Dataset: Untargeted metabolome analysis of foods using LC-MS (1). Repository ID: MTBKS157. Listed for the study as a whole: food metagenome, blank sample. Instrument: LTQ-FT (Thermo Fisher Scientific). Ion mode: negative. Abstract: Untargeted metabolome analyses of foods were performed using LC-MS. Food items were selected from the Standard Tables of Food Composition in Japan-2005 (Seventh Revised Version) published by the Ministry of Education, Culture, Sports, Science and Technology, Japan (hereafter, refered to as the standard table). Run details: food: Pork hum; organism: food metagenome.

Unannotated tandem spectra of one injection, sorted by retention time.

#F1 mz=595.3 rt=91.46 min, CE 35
315.1 (100), 241.1 (70), 279.3 (52), 223.0 (30), 333.2 (12), 259.1 (5)

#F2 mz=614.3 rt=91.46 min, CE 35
554.3 (100)

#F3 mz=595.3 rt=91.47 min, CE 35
315.2 (100), 241.0 (58), 223.1 (31), 279.3 (26), 333.2 (12), 316.2 (7), 280.2 (7)

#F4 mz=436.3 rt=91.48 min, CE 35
377.3 (100), 196.0 (11), 376.4 (8), 140.0 (4)

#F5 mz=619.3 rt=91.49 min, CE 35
315.2 (100), 303.3 (57), 241.1 (40), 223.0 (33), 333.1 (12), 259.4 (7), 439.2 (4)

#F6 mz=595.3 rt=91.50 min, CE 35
315.1 (100), 241.0 (62), 279.2 (35), 222.9 (30), 333.2 (14)

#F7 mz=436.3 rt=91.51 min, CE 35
196.0 (100), 375.4 (81), 239.3 (20), 140.0 (10)

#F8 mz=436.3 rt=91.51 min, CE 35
377.4 (100), 376.5 (8), 196.0 (7)

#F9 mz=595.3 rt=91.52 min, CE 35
315.1 (100), 241.1 (69), 223.1 (43), 279.3 (30), 333.1 (12), 316.1 (8), 280.3 (4)

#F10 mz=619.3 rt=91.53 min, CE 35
315.1 (100), 303.3 (67), 241.1 (48), 223.0 (28), 333.1 (18), 259.3 (11)

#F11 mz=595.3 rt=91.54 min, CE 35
315.1 (100), 241.1 (67), 279.3 (40), 223.0 (38), 333.1 (12), 259.1 (5)

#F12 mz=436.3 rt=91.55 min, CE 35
196.0 (100), 375.4 (83), 239.3 (26), 140.0 (9)

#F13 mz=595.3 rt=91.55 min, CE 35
315.1 (100), 241.1 (55), 279.3 (30), 223.0 (25), 333.2 (11), 280.4 (8), 316.2 (6)

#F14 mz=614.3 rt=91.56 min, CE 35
554.4 (100), 555.4 (77)

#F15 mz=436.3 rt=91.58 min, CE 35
196.0 (100), 375.3 (93), 239.2 (28), 140.0 (9), 393.4 (6)

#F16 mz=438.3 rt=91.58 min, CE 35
377.3 (100), 378.3 (24), 139.9 (4)

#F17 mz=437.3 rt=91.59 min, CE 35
196.0 (100), 375.3 (65), 377.3 (52), 239.2 (19), 376.3 (13), 140.0 (9), 197.1 (5)

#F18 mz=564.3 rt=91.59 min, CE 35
504.4 (100)

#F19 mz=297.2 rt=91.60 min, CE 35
279.3 (100), 171.1 (50), 253.3 (15), 155.0 (5)

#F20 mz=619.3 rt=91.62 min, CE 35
315.1 (100), 303.3 (54), 241.0 (46), 223.0 (24), 259.2 (12), 333.2 (11), 304.4 (8), 316.1 (5)

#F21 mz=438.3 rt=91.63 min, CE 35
377.4 (100), 378.3 (20)

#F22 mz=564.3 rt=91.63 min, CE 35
504.3 (100)

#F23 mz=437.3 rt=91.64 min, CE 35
377.3 (100), 196.0 (39), 375.3 (28), 239.2 (8), 376.4 (7), 140.0 (6)

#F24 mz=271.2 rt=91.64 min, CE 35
225.2 (100), 197.2 (72), 253.3 (49), 183.2 (12), 227.1 (5)

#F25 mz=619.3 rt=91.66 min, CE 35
315.1 (100), 303.3 (58), 241.1 (35), 223.1 (30), 333.2 (16), 304.3 (9), 259.2 (7), 439.4 (5), 316.2 (5)

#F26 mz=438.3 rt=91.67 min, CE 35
377.4 (100), 378.4 (20)

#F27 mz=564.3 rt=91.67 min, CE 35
504.4 (100)

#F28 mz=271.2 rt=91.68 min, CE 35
225.3 (100), 197.2 (62), 253.2 (42), 183.2 (15), 227.2 (5)

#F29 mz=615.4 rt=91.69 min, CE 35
555.3 (100), 554.4 (100)

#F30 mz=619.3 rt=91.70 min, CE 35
315.1 (100), 303.3 (39), 241.1 (35), 223.0 (26), 333.2 (13), 304.4 (9), 316.0 (9), 259.1 (9), 224.0 (4)

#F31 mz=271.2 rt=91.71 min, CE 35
225.3 (100), 197.2 (55), 253.3 (39), 183.2 (17), 227.2 (4)

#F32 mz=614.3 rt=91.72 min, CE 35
554.4 (100), 555.4 (93)

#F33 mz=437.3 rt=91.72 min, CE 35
377.3 (100), 196.0 (20), 375.3 (14), 140.0 (5), 239.3 (4)

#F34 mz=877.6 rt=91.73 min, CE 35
818.5 (100), 555.8 (15), 694.6 (11), 806.5 (11), 859.0 (7), 726.7 (6), 838.9 (5), 490.8 (5), 643.1 (5), 438.5 (4), 597.0 (4)

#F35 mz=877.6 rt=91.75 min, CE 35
818.6 (100), 817.9 (45), 726.5 (20), 859.5 (19), 797.2 (15), 438.4 (12), 474.1 (11), 621.6 (11), 816.5 (10), 813.1 (9), 819.8 (9), 661.4 (7), 398.1 (6), 738.7 (5), 297.2 (5)

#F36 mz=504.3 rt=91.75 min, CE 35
307.3 (100), 279.3 (19), 468.1 (15), 436.4 (9)

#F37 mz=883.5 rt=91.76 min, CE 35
329.5 (100), 703.6 (51), 465.5 (40), 627.4 (40), 328.8 (36), 311.3 (28), 464.8 (25), 832.6 (22), 833.7 (21), 553.4 (20), 571.4 (16), 721.6 (13), 572.4 (12), 293.2 (10), 595.6 (9), 327.3 (8), 391.3 (7), 275.0 (7), 463.2 (6), 796.6 (6), 822.4 (6), 330.5 (6), 798.1 (6), 751.5 (5), 823.7 (4), 847.6 (4), 805.4 (4)

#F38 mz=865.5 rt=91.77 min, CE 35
553.3 (100), 609.3 (75), 311.2 (65), 447.3 (64), 571.4 (35), 391.3 (27), 819.8 (27), 815.6 (25), 255.1 (23), 437.4 (19), 777.6 (17), 293.4 (16), 569.8 (16), 765.2 (14), 438.4 (14), 738.9 (13), 829.4 (10), 804.6 (10), 315.1 (10), 757.7 (9), 791.6 (8), 822.7 (7), 807.8 (6), 415.5 (6), 399.4 (6), 467.4 (5), 729.8 (5), 409.5 (5)

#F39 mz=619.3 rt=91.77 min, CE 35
304.4 (100), 316.2 (94), 315.2 (87), 241.1 (70), 223.0 (54), 603.5 (25), 303.2 (22), 602.7 (20), 317.3 (16), 259.1 (16), 224.0 (16), 305.2 (15), 441.1 (12), 575.5 (12), 333.2 (12), 243.0 (10), 521.6 (10), 480.4 (8), 242.0 (8), 488.3 (8), 567.4 (8), 311.5 (7), 577.6 (6), 329.4 (5), 591.6 (5), 298.2 (5), 588.6 (5), 438.3 (5)

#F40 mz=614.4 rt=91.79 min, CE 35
554.4 (100)

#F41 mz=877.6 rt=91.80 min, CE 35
818.5 (100), 817.5 (24), 842.0 (10), 637.3 (8), 816.0 (7), 407.2 (6), 806.3 (5), 601.6 (5), 552.3 (4), 725.3 (4), 774.2 (4), 437.2 (4), 697.1 (4)

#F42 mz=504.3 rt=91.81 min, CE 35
307.3 (100), 279.3 (17), 436.4 (11), 468.2 (9)

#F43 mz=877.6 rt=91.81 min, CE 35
818.5 (100), 819.5 (27), 832.5 (24), 439.5 (18), 438.5 (17), 747.6 (15), 828.6 (12), 751.1 (8), 798.8 (6), 316.5 (5), 487.3 (5), 641.5 (4), 761.5 (4), 566.9 (4), 840.5 (4)

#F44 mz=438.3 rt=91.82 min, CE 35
378.4 (100), 379.4 (17), 377.3 (14)

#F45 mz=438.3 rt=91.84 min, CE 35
377.3 (100), 378.4 (5)

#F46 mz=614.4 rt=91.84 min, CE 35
554.3 (100)

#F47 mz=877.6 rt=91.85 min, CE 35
819.6 (100), 818.5 (92), 438.4 (68), 553.4 (49), 831.4 (27), 717.4 (20), 806.7 (19), 791.9 (17), 580.2 (16), 623.4 (14), 461.1 (13), 725.5 (13), 863.1 (12), 842.3 (11), 439.5 (11), 409.4 (10), 747.5 (10), 750.4 (9), 580.9 (9), 695.0 (8), 703.5 (8), 828.4 (8), 668.5 (7), 496.4 (7), 415.7 (7), 707.5 (7), 571.2 (6), 255.4 (6)

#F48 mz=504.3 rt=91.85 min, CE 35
307.3 (100), 279.3 (14), 468.3 (9), 436.4 (6)

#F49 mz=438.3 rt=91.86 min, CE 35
378.3 (100), 379.3 (17), 377.3 (16)

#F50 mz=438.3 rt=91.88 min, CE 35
377.3 (100), 378.4 (8)

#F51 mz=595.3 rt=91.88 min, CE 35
315.1 (100), 241.1 (57), 279.3 (39), 223.0 (31), 333.2 (11)
